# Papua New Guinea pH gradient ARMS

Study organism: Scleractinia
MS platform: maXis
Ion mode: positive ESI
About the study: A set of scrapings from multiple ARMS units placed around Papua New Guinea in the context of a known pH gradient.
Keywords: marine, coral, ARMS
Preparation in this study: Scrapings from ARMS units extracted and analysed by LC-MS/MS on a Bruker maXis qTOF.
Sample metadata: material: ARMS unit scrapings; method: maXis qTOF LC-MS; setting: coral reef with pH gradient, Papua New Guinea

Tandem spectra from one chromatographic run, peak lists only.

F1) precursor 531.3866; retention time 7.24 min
++++ >70%: 531.386
++ 10-30%: 158.961,298.041
+ <10%: 210.151,217.109,226.960,238.949,252.000,262.927,267.117,288.938,301.179,305.171,311.258,319.144,324.891,325.393,343.207,344.905,347.271,385.247,419.105,428.829,431.872,449.321,464.199,529.348,529.472

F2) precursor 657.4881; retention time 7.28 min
++++ >70%: 657.489
+ <10%: 107.966,135.101,149.121,158.958,226.958,293.219,295.079,296.181,297.182,301.147,360.138,363.204,377.284,385.172,411.831,429.117,460.183,472.324,517.223,528.216,530.263,600.786,601.200,608.189,609.083,625.260,655.305

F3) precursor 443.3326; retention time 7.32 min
++++ >70%: 443.333
+ <10%: 117.071,131.083,142.912,167.107,171.001,176.973,184.073,226.129,249.204,261.115,261.133,271.121,277.214,288.913,329.107,329.237,339.143,350.161,352.212,368.674,369.155,385.191,396.835,441.259

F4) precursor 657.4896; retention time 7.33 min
++++ >70%: 657.485
++ 10-30%: 107.966,200.951,226.951,256.123,262.926,277.185,280.111,295.130,305.138,307.092,309.174,315.169,339.099,365.893,390.183,431.250,443.876,494.361,524.840,527.214,541.850,589.791,607.245,655.265,655.414
+ <10%: 314.936,322.257

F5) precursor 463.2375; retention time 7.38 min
++++ >70%: 343.192
+++ 30-70%: 344.199,361.206
++ 10-30%: 107.966,136.033,194.999,211.069,215.928,229.123,242.077,252.948,259.084,287.140,288.126,300.205,343.283,343.748,352.142,362.210,363.196,365.205,401.273
+ <10%: 194.929,262.923,277.168,298.360,361.109,414.055

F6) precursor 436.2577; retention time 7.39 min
++++ >70%: 436.258
++ 10-30%: 117.072,171.171,173.072,183.118,247.157,319.191,349.186,361.275,363.177
+ <10%: 119.085,129.985,158.961,178.965,181.115,190.913,235.170,238.109,266.254,337.207,341.869,355.214,357.273,367.124,368.854,379.173,414.460,434.277

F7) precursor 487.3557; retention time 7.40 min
++++ >70%: 487.358
++ 10-30%: 163.067,200.955,206.071,220.940,254.111,323.202,411.338
+ <10%: 140.906,226.959,232.929,236.971,334.098,369.936,389.202,389.257,401.157,401.265,436.869,453.815,460.261

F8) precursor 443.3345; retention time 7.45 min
++++ >70%: 443.335
++ 10-30%: 168.933,220.932,236.919,296.902,303.163,304.155,357.196,409.228,439.266,441.271
+ <10%: 126.008,128.947,236.002,242.916,287.122,291.920,328.218,373.142,385.178,438.124

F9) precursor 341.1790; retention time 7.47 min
++++ >70%: 111.980,153.016,165.058,185.057
+++ 30-70%: 105.002,105.070,133.101,133.986,141.017,159.111,169.024,169.047,175.046,182.053,183.029,193.057,194.054,198.059,205.052,211.063,221.082,229.080,229.108,233.077,254.082,267.144,267.209,331.715

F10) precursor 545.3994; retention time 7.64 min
++++ >70%: 545.397
++ 10-30%: 107.082,153.170,164.907,181.125,182.088,190.083,200.951,205.077,251.020,253.213,261.038,269.038,291.194,337.101,338.876,342.170,349.193,412.116,486.827,504.327,523.264,539.273
+ <10%: 209.124,353.277,378.335,408.239,542.995

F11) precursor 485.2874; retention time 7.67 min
++++ >70%: 485.288
++ 10-30%: 109.059,140.814,176.979,242.056,253.147,257.182,262.927,263.156,288.930,290.078,300.923,347.191,363.234,382.135,385.250,399.199,399.258,415.271,422.804,445.123,482.421,483.282,483.409
+ <10%: 195.903,356.848,379.219,444.175

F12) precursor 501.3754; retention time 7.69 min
++++ >70%: 501.375
++ 10-30%: 133.089,141.006,158.963,236.117,299.185,345.163,414.768,485.205
+ <10%: 198.912,214.792,226.950,232.914,237.152,237.225,249.148,271.099,301.141,309.858,346.107,350.214,364.867,381.229,387.128,424.253,431.028,462.317,498.792

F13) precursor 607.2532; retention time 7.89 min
++++ >70%: 607.254
+++ 30-70%: 547.230
++ 10-30%: 200.951,548.244
+ <10%: 137.131,147.113,164.912,203.178,249.192,298.913,307.246,308.185,332.169,345.237,346.903,391.266,403.872,476.259,501.231,519.253,521.159,529.207,534.220,550.245,551.278,589.231,590.256,605.410

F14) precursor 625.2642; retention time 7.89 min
++++ >70%: 625.268
+++ 30-70%: 538.262,566.254
++ 10-30%: 200.952,217.196,217.939,283.117,288.921,349.208,379.269,407.279,419.210,420.298,473.300,494.268,503.247,504.269,509.207,521.243,534.234,539.256,565.240,568.252,581.277,610.256,614.758,622.381,623.315

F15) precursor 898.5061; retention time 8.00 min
++++ >70%: 898.511
+++ 30-70%: 226.952,780.443
++ 10-30%: 200.966,292.174,294.946,362.908,379.902,394.893,514.322,538.310,554.836,556.858,560.372,574.356,578.935,581.332,581.860,624.902,626.032,691.263,733.401,781.453,791.807,828.868,833.217,835.050,895.516

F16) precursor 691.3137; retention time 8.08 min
++++ >70%: 691.312
++ 10-30%: 107.083,135.002,200.953,216.918,262.929,273.265,333.228,335.244,347.900,350.891,382.275,393.232,402.877,417.288,434.957,450.885,477.467,509.305,518.876,540.804,601.248,623.284,625.482,651.445,669.618,684.516,689.409

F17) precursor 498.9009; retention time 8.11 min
++++ >70%: 226.950
++ 10-30%: 158.966,163.070,173.075,181.083,227.956,268.960,286.167,288.924,292.916,305.240,311.071,319.912,337.263,385.282,388.786,400.859,415.247,429.290,430.913,433.291,456.318,478.844,497.319

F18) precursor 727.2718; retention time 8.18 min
++++ >70%: 659.290
++ 10-30%: 107.964,169.128,200.955,336.924,346.274,351.213,391.034,398.917,399.199,448.920,456.185,456.865,547.426,660.290,661.307,727.272
+ <10%: 283.024,346.185,397.158,505.183,519.258,577.250,598.861,659.063,663.193,664.434,678.321

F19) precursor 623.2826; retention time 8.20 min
++++ >70%: 623.284
+++ 30-70%: 531.243,591.259
++ 10-30%: 200.140,200.951,240.208,285.958,363.227,397.221,415.847,503.314,515.234,532.239,541.205,547.332,549.267,559.243,560.250,561.215,592.260,592.332,593.268
+ <10%: 227.112,263.159,288.917,336.934,415.307,473.215

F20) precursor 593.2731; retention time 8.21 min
++++ >70%: 593.277
+ <10%: 158.967,159.964,194.935,243.104,265.155,272.924,298.921,320.881,390.130,403.301,431.177,432.414,464.117,464.837,515.754,523.302,533.248,534.235,534.279,534.318,560.212,565.261,575.296,584.734,591.310,591.428,591.491

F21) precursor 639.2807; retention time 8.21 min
++++ >70%: 552.276
+++ 30-70%: 553.275,639.285
++ 10-30%: 226.948,227.955,278.184,299.923,321.323,435.320,479.244,492.241,493.266,502.253,516.299,525.161,537.262,551.268,551.358,554.285,572.369,579.281,581.229,582.250,582.407,583.238,607.254,620.319,637.294

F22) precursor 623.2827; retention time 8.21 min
++++ >70%: 621.273,623.285
+++ 30-70%: 591.271
++ 10-30%: 164.918,189.083,202.170,217.942,226.951,300.240,336.931,350.207,433.254,465.236,503.252,529.329,531.244,535.240,547.229,547.347,550.247,559.228,562.254,563.335,564.351,589.262,591.229,619.640,621.390

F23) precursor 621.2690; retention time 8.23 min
++++ >70%: 621.273
++ 10-30%: 90.971,158.969,226.962,331.130,535.227,547.235,562.277,591.271,592.251
+ <10%: 194.934,242.930,262.917,288.925,333.201,378.906,487.220,503.302,504.302,519.218,535.377,544.316,559.209,563.231,585.476,593.308,617.863,619.254

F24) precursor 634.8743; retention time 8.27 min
++++ >70%: 226.950
+++ 30-70%: 362.926
++ 10-30%: 135.115,158.961,162.940,214.865,228.955,235.136,288.914,294.940,301.144,345.211,346.062,363.938,364.939,430.914,499.170,499.344,505.871,517.405,545.676,551.437,591.427
+ <10%: 226.990,365.320,462.964,558.324,632.492

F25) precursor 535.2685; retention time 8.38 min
++++ >70%: 535.270
++ 10-30%: 533.254
+ <10%: 129.985,158.958,220.929,226.954,253.135,288.910,289.235,298.126,413.832,419.186,433.208,433.237,435.290,438.968,447.224,467.372,488.424,505.254,506.225,507.240,507.273,508.275,509.301,515.251,516.249,533.439

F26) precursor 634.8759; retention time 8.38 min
++++ >70%: 226.950
+++ 30-70%: 362.929
++ 10-30%: 158.961,249.183,287.704,294.939,297.000,327.932,331.212,352.893,353.312,354.266,359.251,363.238,377.230,398.913,424.873,430.898,441.261,452.976,462.865,497.171,498.908,568.352,580.218,607.237,632.416,632.451

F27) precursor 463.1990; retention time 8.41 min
++++ >70%: 327.228
++ 10-30%: 161.020,209.194,226.960,294.212,321.206,328.238,329.231,339.207,348.841,393.221,395.217,398.154,443.287,461.362
+ <10%: 194.943,330.217,331.263

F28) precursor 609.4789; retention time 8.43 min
++++ >70%: 327.227
++ 10-30%: 200.952,328.229
+ <10%: 140.959,158.965,201.964,226.950,236.941,251.122,268.938,327.104,329.224,335.063,337.940,341.138,346.041,352.923,370.328,445.389,477.238,495.323,521.260,540.427,550.254,550.457,551.273,591.249,607.268

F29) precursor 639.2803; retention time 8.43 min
++++ >70%: 639.277
+++ 30-70%: 565.247
++ 10-30%: 150.122,164.925,201.958,226.954,265.194,280.896,301.207,321.224,327.221,328.228,336.931,366.317,368.878,383.319,480.237,487.093,502.752,566.245,567.257,580.274,581.265,581.389,595.306,609.287,618.407,636.332

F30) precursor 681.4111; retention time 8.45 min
++++ >70%: 681.411
++ 10-30%: 158.964,327.221,449.276,527.308,603.368
+ <10%: 159.966,200.964,202.955,226.952,262.920,263.166,288.920,298.900,362.927,364.305,368.281,394.936,454.176,478.909,499.473,506.207,527.348,528.322,575.320,586.183,622.397,678.439

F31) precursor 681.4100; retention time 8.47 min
++++ >70%: 681.409
++ 10-30%: 527.318
+ <10%: 147.118,158.966,220.929,226.960,239.959,270.975,272.934,288.918,289.195,299.169,311.159,340.928,381.300,437.178,449.295,467.293,501.335,511.276,528.323,530.622,584.460,589.363,603.380,621.390,635.414,666.868

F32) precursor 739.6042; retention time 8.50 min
++++ >70%: 381.297
+++ 30-70%: 226.949
++ 10-30%: 107.966,193.086,227.954,243.943,262.924,288.921,378.243,382.295,383.293,737.374,737.498
+ <10%: 257.789,326.892,330.920,362.920,377.196,378.163,378.275,396.913,399.204,463.864,479.886,481.186,519.812,556.882,611.242

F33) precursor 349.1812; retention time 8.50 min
++++ >70%: 349.182
++ 10-30%: 235.106
+ <10%: 179.133,288.066

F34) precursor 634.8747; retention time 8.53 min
++++ >70%: 226.952
+++ 30-70%: 362.927
++ 10-30%: 158.962,216.938,227.956,233.129,242.924,252.107,267.132,267.275,296.849,330.911,348.023,362.860,363.928,370.185,388.240,420.364,430.924,434.194,457.881,500.305,515.310,565.404,570.189
+ <10%: 498.899,581.311,632.516

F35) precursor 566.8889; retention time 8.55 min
++++ >70%: 226.951
++ 10-30%: 158.968,159.961,208.116,236.141,267.057,294.949,309.830,327.197,335.241,362.939,408.888,428.313,507.233,511.212,524.318,564.340,565.343
+ <10%: 109.096,223.135,225.054,227.145,361.718,406.954,505.218

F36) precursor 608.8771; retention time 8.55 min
++++ >70%: 336.926
+++ 30-70%: 200.949,404.918
++ 10-30%: 226.953,249.183,277.215,294.936,295.941,304.226,337.929,338.929,346.847,355.263,412.210,472.905,481.294,531.185,582.858,588.473,606.183
+ <10%: 244.969,355.177,362.923,389.331,404.973,409.149,605.392,607.188

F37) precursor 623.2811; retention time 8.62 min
++++ >70%: 621.392,623.280
+++ 30-70%: 200.953,605.271
++ 10-30%: 177.087,216.922,218.918,226.948,468.284,503.265,520.260,545.256,547.336,564.270,591.239,606.281,621.260
+ <10%: 164.925,185.157,233.114,263.126,476.220,532.336,562.252,575.271,592.245,606.373,608.866

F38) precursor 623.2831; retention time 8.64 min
++++ >70%: 623.285
+++ 30-70%: 545.243,605.284,621.403
++ 10-30%: 158.964,192.934,200.958,216.927,226.951,253.195,257.128,273.191,336.932,353.163,464.846,488.235,503.319,504.316,546.275,547.245,559.656,573.263,574.253,575.249,577.356,591.266,606.287,621.304

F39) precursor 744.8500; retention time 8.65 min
++++ >70%: 385.237
+++ 30-70%: 404.912
++ 10-30%: 158.959,191.144,200.955,226.951,336.922,336.967,353.934,363.937,368.091,381.288,382.198,382.300,385.161,387.254,431.181,472.900,474.906,514.878,524.273,587.138,606.405,608.909,694.857,741.418,741.612,742.582

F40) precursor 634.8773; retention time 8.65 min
++++ >70%: 226.951
+++ 30-70%: 362.925,430.908
++ 10-30%: 159.961,200.950,216.921,269.137,277.132,289.933,294.942,294.977,303.224,313.178,363.918,365.959,366.119,384.939,385.243,410.475,436.467,486.324,528.204,545.426,565.079,601.509,617.462,632.122,632.457

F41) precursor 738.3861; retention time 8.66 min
++++ >70%: 738.382
++ 10-30%: 128.950,200.946,226.954,229.096,255.983,259.908,264.926,265.972,312.969,326.903,328.154,333.959,363.928,378.928,395.204,400.906,401.197,430.917,447.902,485.919,534.887,621.174,653.117,668.496,706.735,718.465,735.454

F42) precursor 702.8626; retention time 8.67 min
++++ >70%: 226.950
+++ 30-70%: 191.143
++ 10-30%: 147.115,174.959,239.160,247.173,294.936,300.909,336.269,341.251,356.731,362.930,415.270,424.897,430.908,541.003,547.350,633.832,634.855,635.257,637.264,681.193,699.963
+ <10%: 301.209,361.116,363.924,581.138,643.267

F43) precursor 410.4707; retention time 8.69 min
++++ >70%: 410.470
++ 10-30%: 186.214,195.095,195.170,242.281,244.896,273.182,278.916,298.348,313.799,341.224,377.321
+ <10%: 158.188,187.152,270.308,305.138,407.788

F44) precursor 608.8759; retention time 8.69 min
++++ >70%: 200.952
+++ 30-70%: 336.930
++ 10-30%: 129.980,135.011,158.967,187.139,202.956,203.047,226.949,227.952,249.150,297.208,307.213,310.919,317.884,352.312,367.245,381.150,407.916,432.875,439.300,445.369,447.442,490.301,519.418,533.377,576.912,607.309

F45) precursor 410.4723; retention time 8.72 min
++++ >70%: 410.467
++ 10-30%: 181.160,214.246
+ <10%: 158.965,159.191,179.068,212.203,263.139,287.082,297.020,371.165,376.332,391.213,393.334,397.890,408.114,408.279

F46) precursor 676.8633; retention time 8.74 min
++++ >70%: 200.951
+++ 30-70%: 336.929
++ 10-30%: 200.896,201.954,202.963,226.955,243.936,267.002,268.933,310.913,319.147,335.187,337.932,338.229,340.902,358.878,360.883,362.912,362.941,383.253,386.236,404.915,404.946,432.906,472.892,538.518,540.875,624.833

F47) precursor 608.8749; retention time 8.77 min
++++ >70%: 200.953
+++ 30-70%: 226.951
++ 10-30%: 107.079,133.104,135.000,141.065,158.964,174.957,201.961,203.048,218.966,252.879,265.965,268.937,271.926,289.303,289.727,334.888,336.927,339.150,342.124,352.292,363.239,375.297,387.152,533.394,576.376,605.352

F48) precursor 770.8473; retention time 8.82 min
++++ >70%: 226.952
+++ 30-70%: 362.924,430.915
++ 10-30%: 158.969,168.087,184.079,227.951,265.960,294.936,314.239,360.207,363.925,365.050,378.922,413.259,428.240,455.081,486.852,504.852,506.343,573.280,595.788,624.873,635.272,649.326,687.412,706.532,712.703

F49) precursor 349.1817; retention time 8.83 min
++++ >70%: 349.182
+ <10%: 195.097,201.077,283.902,333.143

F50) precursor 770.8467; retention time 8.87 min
++++ >70%: 226.950,362.920
+++ 30-70%: 294.938,430.910
++ 10-30%: 146.983,158.961,171.116,342.866,353.053,369.197,403.324,404.916,431.948,432.962,489.316,498.899,501.305,507.335,507.397,566.890,624.805,624.880,635.261,638.435,735.432,751.821,767.526,768.546

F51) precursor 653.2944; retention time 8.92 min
++++ >70%: 566.293,653.297
+++ 30-70%: 226.952,243.939,567.298,568.276
++ 10-30%: 164.928,200.954,267.982,289.923,295.141,310.924,311.929,336.925,340.983,378.922,380.950,472.895,474.230,485.324,519.848,534.240,592.324,593.283,650.268,651.266,651.411,651.671
